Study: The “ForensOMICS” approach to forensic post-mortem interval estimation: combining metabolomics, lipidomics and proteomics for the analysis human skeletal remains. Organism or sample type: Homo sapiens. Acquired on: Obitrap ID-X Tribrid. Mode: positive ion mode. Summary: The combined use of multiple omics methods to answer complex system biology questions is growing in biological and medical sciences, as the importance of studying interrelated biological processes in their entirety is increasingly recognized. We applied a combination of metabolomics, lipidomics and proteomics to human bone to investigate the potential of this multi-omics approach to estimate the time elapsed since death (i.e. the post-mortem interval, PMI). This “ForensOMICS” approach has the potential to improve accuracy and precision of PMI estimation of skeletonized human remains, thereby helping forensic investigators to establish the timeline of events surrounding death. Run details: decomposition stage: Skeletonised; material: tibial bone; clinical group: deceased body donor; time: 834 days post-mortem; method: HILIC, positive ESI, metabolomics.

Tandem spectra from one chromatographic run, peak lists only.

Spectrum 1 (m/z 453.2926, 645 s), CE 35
Product m/z    Rel. Int. [%]
=============================
70.0648        28
125.9344       16
268.1766       19
427.2382       16
436.2664       20
453.2916       100

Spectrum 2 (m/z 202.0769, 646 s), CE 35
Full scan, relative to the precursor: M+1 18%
Product m/z    Rel. Int. [%]
=============================
63.0383        3
70.0648        6
72.0584        4
72.0805        3
106.0595       4
112.9036       3
138.8928       4
182.0560       4
202.0771       100

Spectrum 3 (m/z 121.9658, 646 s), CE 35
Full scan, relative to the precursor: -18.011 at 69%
Product m/z    Rel. Int. [%]
=============================
81.9462        46
93.0570        68
94.0647        77
102.0236       47
105.0693       100

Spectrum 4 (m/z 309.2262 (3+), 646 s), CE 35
Product m/z    Rel. Int. [%]
=============================
117.0904       52
147.3426       63
147.3529       83
147.3622       92
147.3715       100
153.1272       46
173.4568       86
173.4637       52
186.8058       51
195.0532       50
236.5396       48
256.1494       59
257.8752       77
302.4989       57
355.8889       72
356.6743       60
479.6015       64
692.5809       56

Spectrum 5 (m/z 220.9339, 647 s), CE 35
Product m/z    Rel. Int. [%]
=============================
61.4419        25
65.9244        30
74.6243        25
90.9762        76
100.9288       29
110.7818       27
114.5661       25
132.4239       23
164.2947       30
173.4584       100

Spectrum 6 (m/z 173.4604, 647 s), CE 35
Product m/z    Rel. Int. [%]
=============================
50.8065        32
60.8854        31
67.5056        36
73.7486        33
73.8452        31
82.6738        40
83.6407        33
83.9045        31
101.2666       42
108.2411       31
123.3989       38
163.1990       35
173.4611       100

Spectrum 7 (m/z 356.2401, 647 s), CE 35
Product m/z    Rel. Int. [%]
=============================
70.0649        40
90.9759        21
119.9393       17
125.8281       16
129.1010       19
141.1016       29
146.9970       18
153.1364       19
190.9344       18
210.2001       17
269.1505       17
287.8582       18
297.1517       21
339.2125       20
356.2398       100

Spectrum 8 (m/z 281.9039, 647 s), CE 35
Product m/z    Rel. Int. [%]
=============================
65.4768        11
78.2570        12
80.5859        12
89.4021        13
90.9761        32
124.8090       11
125.6933       12
151.8222       12
173.4588       100
177.0480       13
224.2875       14

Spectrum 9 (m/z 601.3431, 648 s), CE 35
Product m/z    Rel. Int. [%]
=============================
89.0592        100
133.0854       66
196.1963       49
265.1556       47
364.7287       49
377.7408       49
571.3539       57
601.3411       76

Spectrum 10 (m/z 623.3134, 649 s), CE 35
Product m/z    Rel. Int. [%]
=============================
77.0927        10
81.0464        9
89.0593        24
127.0863       12
133.0855       14
154.0429       9
171.0760       15
194.7796       11
302.7799       10
376.2792       10
428.9596       9
445.1210       8
446.9664       11
452.4434       9
453.2480       24
504.7091       10
623.3132       100

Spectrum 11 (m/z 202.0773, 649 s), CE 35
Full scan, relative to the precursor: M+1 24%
Product m/z    Rel. Int. [%]
=============================
72.0805        5
102.0910       4
177.1936       3
180.0876       3
202.0769       100

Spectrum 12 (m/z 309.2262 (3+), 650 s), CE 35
Product m/z    Rel. Int. [%]
=============================
132.3408       17
134.4703       18
137.8446       16
141.1277       15
151.6715       18
166.5643       16
173.4576       100
186.3270       18
253.3184       19
255.3933       18
257.8756       47
285.1881       20
320.6711       18
494.8636       23
550.2397       20
660.6132       21
729.8665       20
740.0580       21

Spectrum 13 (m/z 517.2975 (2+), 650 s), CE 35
Product m/z    Rel. Int. [%]
=============================
136.5794       9
143.2405       8
144.5824       9
149.6434       9
155.0808       10
160.0718       9
163.6117       10
173.4599       100
176.7537       10
205.4903       10
224.2826       10
256.3405       10
263.2191       11
357.6462       11
377.8028       10
482.2831       12
581.3489       14
821.9841       14

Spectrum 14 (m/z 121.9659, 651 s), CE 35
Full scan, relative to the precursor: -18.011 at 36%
Product m/z    Rel. Int. [%]
=============================
73.0334        72
93.0569        100
94.0646        75
119.0276       69

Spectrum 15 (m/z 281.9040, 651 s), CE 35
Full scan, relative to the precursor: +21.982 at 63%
Product m/z    Rel. Int. [%]
=============================
63.9344        27
89.0570        31
90.9762        100
99.8875        31
110.1328       32
134.0960       33
149.0718       28
154.0945       30

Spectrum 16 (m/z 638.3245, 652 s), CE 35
Product m/z    Rel. Int. [%]
=============================
77.0223        38
89.0592        99
133.0853       64
177.1105       42
184.7739       37
228.7359       43
322.7496       32
329.6817       31
368.3853       37
433.7957       38
448.3452       34
493.6947       37
638.3244       100

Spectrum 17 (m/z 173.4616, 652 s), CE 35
Product m/z    Rel. Int. [%]
=============================
54.4499        13
76.7615        14
96.4061        14
104.8942       15
141.3753       16
151.1376       18
173.4631       100

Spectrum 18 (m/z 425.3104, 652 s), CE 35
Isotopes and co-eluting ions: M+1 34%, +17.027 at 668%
Product m/z    Rel. Int. [%]
=============================
95.8895        71
116.1480       100
140.1838       84
168.8353       71
333.7252       85

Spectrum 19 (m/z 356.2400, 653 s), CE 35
Product m/z    Rel. Int. [%]
=============================
80.0812        25
80.9167        26
90.9760        26
108.9213       26
203.7652       32
217.2679       27
220.9337       28
222.1832       31
347.3084       31
356.2403       100

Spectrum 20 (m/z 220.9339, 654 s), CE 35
Product m/z    Rel. Int. [%]
=============================
57.6253        24
62.5264        27
62.7115        21
65.5928        24
85.4432        22
90.9761        76
106.0034       24
139.8001       25
172.5637       28
173.4566       100
180.8412       29

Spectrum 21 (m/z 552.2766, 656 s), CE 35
Product m/z    Rel. Int. [%]
=============================
89.0590        17
133.0855       24
137.8504       17
146.1270       18
169.9905       18
171.0760       31
259.0760       18
382.2084       39
507.4256       18
535.4539       16
552.2762       100

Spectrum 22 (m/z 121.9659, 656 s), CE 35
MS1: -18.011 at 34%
Product m/z    Rel. Int. [%]
=============================
55.8267        91
60.7159        92
61.7964        94
67.1646        97
67.7656        100
73.3781        87
80.0490        89
108.6122       94
119.3427       80

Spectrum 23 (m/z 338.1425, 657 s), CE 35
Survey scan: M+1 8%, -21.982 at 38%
Product m/z    Rel. Int. [%]
=============================
151.1319       6
236.0908       5
280.0529       5
294.7807       5
338.1425       100

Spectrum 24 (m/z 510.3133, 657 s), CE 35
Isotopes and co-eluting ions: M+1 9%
Product m/z    Rel. Int. [%]
=============================
75.8796        8
119.1458       10
155.0807       10
355.8784       7
435.2715       8
493.2871       13
510.3136       100

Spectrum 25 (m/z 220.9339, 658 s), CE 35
Product m/z    Rel. Int. [%]
=============================
56.9616        29
72.0697        29
84.0920        28
85.9749        29
88.0101        29
90.9761        100
123.9424       28
172.1248       31

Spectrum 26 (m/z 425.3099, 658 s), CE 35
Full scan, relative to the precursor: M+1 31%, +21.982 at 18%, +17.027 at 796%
Product m/z    Rel. Int. [%]
=============================
72.8160        44
73.7972        58
89.6530        45
90.9763        56
110.4235       49
112.7075       42
112.7202       44
114.7847       42
147.3428       69
147.3523       88
147.3623       100
147.3703       76
147.3808       44
147.3887       52
157.1182       42
173.4573       81
175.7161       43
221.7104       48

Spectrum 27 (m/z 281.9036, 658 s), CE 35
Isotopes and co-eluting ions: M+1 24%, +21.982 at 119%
Product m/z    Rel. Int. [%]
=============================
87.0437        71
90.9762        100
93.9398        56
110.0704       54
132.8668       47
145.0099       50
153.9977       52

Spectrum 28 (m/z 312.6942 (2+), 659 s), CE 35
Product m/z    Rel. Int. [%]
=============================
78.3292        37
80.6078        37
84.0804        60
96.8491        39
104.6778       42
106.4354       36
127.0857       50
129.1016       100
147.3356       47
147.3449       51
147.3547       81
147.3630       62
147.3727       67
169.1330       54
173.4584       95
238.0264       38
351.2759       38
443.7675       36

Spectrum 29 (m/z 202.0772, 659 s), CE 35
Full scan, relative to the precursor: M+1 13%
Product m/z    Rel. Int. [%]
=============================
58.0649        3
62.0597        4
67.9242        3
75.9633        3
174.1943       3
202.0769       100

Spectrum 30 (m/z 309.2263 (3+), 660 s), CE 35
Product m/z    Rel. Int. [%]
=============================
96.0332        16
103.9679       16
108.2628       18
116.0647       26
126.9762       27
150.7548       26
159.5958       26
162.8766       26
172.4683       29
173.4558       100
243.0749       28
285.8709       36
295.7724       29
313.6558       34
551.8856       31
753.6100       33
864.1070       37

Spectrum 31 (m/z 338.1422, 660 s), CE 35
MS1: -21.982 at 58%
Product m/z    Rel. Int. [%]
=============================
109.9422       18
120.8803       17
238.8794       25
251.2424       16
280.1974       22
338.1429       100

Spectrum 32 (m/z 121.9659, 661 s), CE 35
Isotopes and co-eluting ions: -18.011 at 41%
Product m/z    Rel. Int. [%]
=============================
53.9024        64
93.0569        80
94.0648        100
97.1251        67

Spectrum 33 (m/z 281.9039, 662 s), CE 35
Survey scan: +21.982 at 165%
Product m/z    Rel. Int. [%]
=============================
87.0436        65
90.9763        100
181.2187       54
273.6999       51

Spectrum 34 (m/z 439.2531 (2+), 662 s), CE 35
Product m/z    Rel. Int. [%]
=============================
132.9985       17
136.1826       17
141.8221       17
145.0503       24
146.7346       21
173.4538       39
173.4628       100
183.4219       22
202.2844       24
209.0875       21
217.0163       23
217.8658       23
272.9909       25
300.5183       26
315.8329       31
354.7813       26
391.1256       29
404.9702       25

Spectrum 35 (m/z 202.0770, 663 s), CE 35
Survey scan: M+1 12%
Product m/z    Rel. Int. [%]
=============================
58.9373        3
62.0597        3
67.0542        3
80.9401        3
102.0907       4
129.8677       3
152.0329       3
202.0770       100

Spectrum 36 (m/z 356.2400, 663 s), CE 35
Product m/z    Rel. Int. [%]
=============================
61.0828        18
70.0648        49
72.0799        16
73.0629        18
80.0703        17
82.9550        17
90.9761        24
97.9693        17
166.8707       18
211.1544       43
212.8213       26
316.0114       19
356.2399       100

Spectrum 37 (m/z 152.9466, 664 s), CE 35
Product m/z    Rel. Int. [%]
=============================
54.0290        82
56.5245        82
71.3868        69
72.1380        80
85.5676        88
102.5460       94
108.3395       96
125.4716       100

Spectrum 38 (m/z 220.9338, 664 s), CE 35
Product m/z    Rel. Int. [%]
=============================
53.8935        32
58.0648        100
59.0728        32
60.0252        23
67.0641        24
73.0142        23
88.0137        28
90.9762        100
113.0188       26
118.0408       63
131.0487       28
146.8779       38

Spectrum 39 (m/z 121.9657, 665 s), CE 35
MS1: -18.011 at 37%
Product m/z    Rel. Int. [%]
=============================
50.9354        84
86.0106        79
93.0567        100
116.8699       75

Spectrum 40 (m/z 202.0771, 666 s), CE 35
Product m/z    Rel. Int. [%]
=============================
57.8918        3
84.0294        4
118.8348       3
122.1632       4
183.2342       3
202.0771       100

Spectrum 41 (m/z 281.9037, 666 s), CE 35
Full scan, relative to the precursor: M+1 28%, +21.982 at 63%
Product m/z    Rel. Int. [%]
=============================
62.0647        39
84.1073        37
87.0436        50
90.9763        100
134.0961       52
239.9857       48

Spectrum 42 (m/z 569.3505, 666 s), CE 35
Product m/z    Rel. Int. [%]
=============================
77.0403        19
93.0063        19
111.0344       23
402.0339       19
569.3500       100

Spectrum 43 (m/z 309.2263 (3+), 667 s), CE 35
Product m/z    Rel. Int. [%]
=============================
117.0904       24
133.9638       23
143.6735       27
147.6538       23
173.4554       100
173.4646       78
183.6020       26
207.8253       29
210.4962       29
210.9552       27
237.5546       32
250.9715       35
315.8774       33
327.0046       36
332.2622       33
361.6482       35
647.4728       39
875.1756       34

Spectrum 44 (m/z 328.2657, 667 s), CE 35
Product m/z    Rel. Int. [%]
=============================
70.0648        73
73.0281        30
75.0258        68
86.0959        35
89.0594        33
93.0361        98
98.9837        100
117.0726       45
133.0848       29
200.1751       50
283.1748       32
304.2291       38
315.0524       26

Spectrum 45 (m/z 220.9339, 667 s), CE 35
Product m/z    Rel. Int. [%]
=============================
53.9130        31
58.0648        68
90.9763        100
117.0695       45
205.9662       32

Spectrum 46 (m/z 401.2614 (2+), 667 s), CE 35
Product m/z    Rel. Int. [%]
=============================
115.8151       21
124.4142       22
141.3941       28
147.0313       27
173.4569       67
173.4638       41
180.1873       26
181.2791       32
198.1419       34
232.7732       35
246.9432       32
263.2363       35
326.7655       33
401.2612       100
426.4813       33
462.6719       39
467.5473       37
496.6641       36

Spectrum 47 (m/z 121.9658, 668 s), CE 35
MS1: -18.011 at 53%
Product m/z    Rel. Int. [%]
=============================
53.1639        81
60.1394        83
72.5685        81
74.5603        84
79.1975        86
88.1076        100
92.5521        95

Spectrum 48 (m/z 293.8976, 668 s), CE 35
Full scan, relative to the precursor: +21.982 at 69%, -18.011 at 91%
Product m/z    Rel. Int. [%]
=============================
64.1749        50
98.7598        55
102.4865       47
120.9227       47
134.5877       45
147.3372       74
147.3460       100
147.3551       90
147.3653       66
147.3738       71
173.4569       74
173.4642       95
196.6824       45
231.6988       48
233.8748       49
237.7789       50
244.4305       57
275.6661       47

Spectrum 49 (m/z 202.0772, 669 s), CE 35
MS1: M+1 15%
Product m/z    Rel. Int. [%]
=============================
58.9444        3
65.8991        4
69.0307        3
202.0770       100

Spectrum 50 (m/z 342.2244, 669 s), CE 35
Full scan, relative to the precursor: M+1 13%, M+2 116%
Product m/z    Rel. Int. [%]
=============================
70.0647        61
96.0459        16
127.0860       37
155.0810       21
163.1368       16
216.7812       16
261.0676       16
274.7464       17
342.2241       100

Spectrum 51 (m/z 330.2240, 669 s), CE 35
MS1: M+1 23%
Product m/z    Rel. Int. [%]
=============================
72.0806        19
98.9837        68
107.9447       19
114.1024       38
114.9422       18
140.0872       18
330.2237       100

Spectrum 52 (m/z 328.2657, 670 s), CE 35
Product m/z    Rel. Int. [%]
=============================
70.0648        23
75.0258        34
93.0362        100
98.9838        81
117.0726       39
142.9557       25
301.1507       19
304.2295       25

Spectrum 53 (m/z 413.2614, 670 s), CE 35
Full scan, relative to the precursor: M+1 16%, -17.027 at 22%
Product m/z    Rel. Int. [%]
=============================
70.0647        36
127.0860       14
169.0497       11
231.1962       10
234.8744       10
234.9052       11
363.2149       12
374.1247       10
376.7689       12
381.7205       11
413.2611       100

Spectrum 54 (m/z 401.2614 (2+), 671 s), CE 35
Product m/z    Rel. Int. [%]
=============================
113.3549       11
115.9286       12
120.0629       11
144.0246       12
151.7331       12
160.3941       12
173.4595       47
181.7285       14
182.6853       12
201.1222       15
223.1457       13
277.0032       14
401.2611       100
485.8643       16
511.1088       15
562.8076       15
629.7811       15
783.7097       16

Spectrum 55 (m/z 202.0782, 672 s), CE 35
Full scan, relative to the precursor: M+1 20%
Product m/z    Rel. Int. [%]
=============================
61.0625        3
97.0461        3
142.1526       3
196.1264       3
202.0769       100

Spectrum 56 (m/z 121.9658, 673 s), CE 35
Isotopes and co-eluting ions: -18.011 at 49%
Product m/z    Rel. Int. [%]
=============================
55.9180        47
56.0843        48
93.0568        100
94.0647        94

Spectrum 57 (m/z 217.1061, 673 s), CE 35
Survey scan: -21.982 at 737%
Product m/z    Rel. Int. [%]
=============================
57.9731        56
80.9476        65
84.9010        53
98.9839        59
124.0587       54
134.1228       51
189.0993       52
217.1041       100

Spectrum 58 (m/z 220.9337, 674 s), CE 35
Product m/z    Rel. Int. [%]
=============================
58.0649        41
89.8763        33
90.9762        100
91.0539        45
92.9191        36
106.9256       28
183.1851       36

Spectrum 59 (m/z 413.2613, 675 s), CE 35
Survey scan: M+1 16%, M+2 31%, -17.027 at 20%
Product m/z    Rel. Int. [%]
=============================
70.0649        18
80.8382        13
89.5475        12
104.4357       13
134.6357       12
173.4612       100
192.0281       13
327.5043       14
413.2611       69

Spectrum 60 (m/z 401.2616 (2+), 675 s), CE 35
Product m/z    Rel. Int. [%]
=============================
147.3370       24
147.3466       35
147.3553       55
147.3646       46
147.3734       29
147.4503       22
149.6056       21
172.6421       22
172.6598       25
173.4621       48
201.5567       24
207.6569       23
209.5963       23
210.0608       26
350.5145       24
370.3410       25
389.2393       25
401.2611       100

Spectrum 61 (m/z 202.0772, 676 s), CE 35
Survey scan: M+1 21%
Product m/z    Rel. Int. [%]
=============================
60.9245        3
62.8873        3
69.0556        3
111.8860       3
138.0240       3
202.0771       100

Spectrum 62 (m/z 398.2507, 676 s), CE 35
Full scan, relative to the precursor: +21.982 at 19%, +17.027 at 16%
Product m/z    Rel. Int. [%]
=============================
70.0650        18
129.1021       19
140.1499       15
220.9132       15
274.8364       19
277.8531       17
281.9294       15
292.3041       16
398.2505       100

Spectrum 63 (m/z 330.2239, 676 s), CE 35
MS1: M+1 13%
Product m/z    Rel. Int. [%]
=============================
72.0804        24
98.9837        47
106.9974       16
129.1019       16
144.8205       19
330.2235       100

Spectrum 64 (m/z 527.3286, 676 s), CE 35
Product m/z    Rel. Int. [%]
=============================
89.0593        31
127.8721       13
129.1020       14
131.9622       15
133.0856       20
141.1014       14
163.1251       12
181.1362       12
241.0456       11
273.0222       12
354.2119       14
392.3704       14
527.3282       100

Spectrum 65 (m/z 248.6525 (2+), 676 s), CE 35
Product m/z    Rel. Int. [%]
=============================
70.0648        100
98.5369        9
104.1599       10
106.8840       10
111.2099       11
117.3524       11
121.6934       11
123.0351       11
152.0761       13
173.4596       33
220.3142       13
231.1025       12
242.7316       13
399.2462       23
436.8094       12

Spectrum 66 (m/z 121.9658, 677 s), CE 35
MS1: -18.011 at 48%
Product m/z    Rel. Int. [%]
=============================
66.8822        67
80.0492        100
93.0569        100
94.0648        98

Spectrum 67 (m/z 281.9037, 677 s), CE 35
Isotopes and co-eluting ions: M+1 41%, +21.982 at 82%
Product m/z    Rel. Int. [%]
=============================
56.9001        66
88.9907        78
90.9763        100
128.0905       74
157.0639       88

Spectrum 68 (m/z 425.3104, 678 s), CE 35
Product m/z    Rel. Int. [%]
=============================
70.0649        71
90.9762        100
109.9996       53
153.1909       63

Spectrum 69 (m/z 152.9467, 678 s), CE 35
Product m/z    Rel. Int. [%]
=============================
50.1159        78
52.5275        64
52.5931        70
53.3981        70
53.6354        71
62.5981        72
72.2893        74
79.1982        74
92.8356        84
104.7774       76
117.9625       83
121.0850       84
125.2628       100
126.0543       77
140.5480       73

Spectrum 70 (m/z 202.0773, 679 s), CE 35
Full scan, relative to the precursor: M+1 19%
Product m/z    Rel. Int. [%]
=============================
56.3186        3
58.0646        4
78.5478        4
80.1336        4
97.0513        4
99.7078        3
110.4072       4
114.1831       4
123.6099       5
133.2888       3
151.5210       4
173.4597       12
202.0771       100

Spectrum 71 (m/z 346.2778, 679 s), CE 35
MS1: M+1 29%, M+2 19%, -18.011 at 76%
Product m/z    Rel. Int. [%]
=============================
75.0257        59
76.9584        16
93.0361        94
116.0521       15
117.0724       44
277.7344       14
286.2176       18
304.2291       100

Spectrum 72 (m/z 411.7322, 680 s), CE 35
Product m/z    Rel. Int. [%]
=============================
70.0648        100
78.0960        59
85.0759        61
90.9762        97
178.1554       63
185.8925       54
198.1326       57
281.9038       70

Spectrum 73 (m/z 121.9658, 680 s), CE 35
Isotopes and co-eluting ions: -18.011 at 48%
Product m/z    Rel. Int. [%]
=============================
51.9277        67
58.9088        60
83.0120        67
89.0970        57
93.0571        74
93.1045        63
94.0646        100
111.9234       67

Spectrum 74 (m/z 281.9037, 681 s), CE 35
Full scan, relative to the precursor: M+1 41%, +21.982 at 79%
Product m/z    Rel. Int. [%]
=============================
58.0688        72
90.9764        100
207.2175       75
225.8341       69
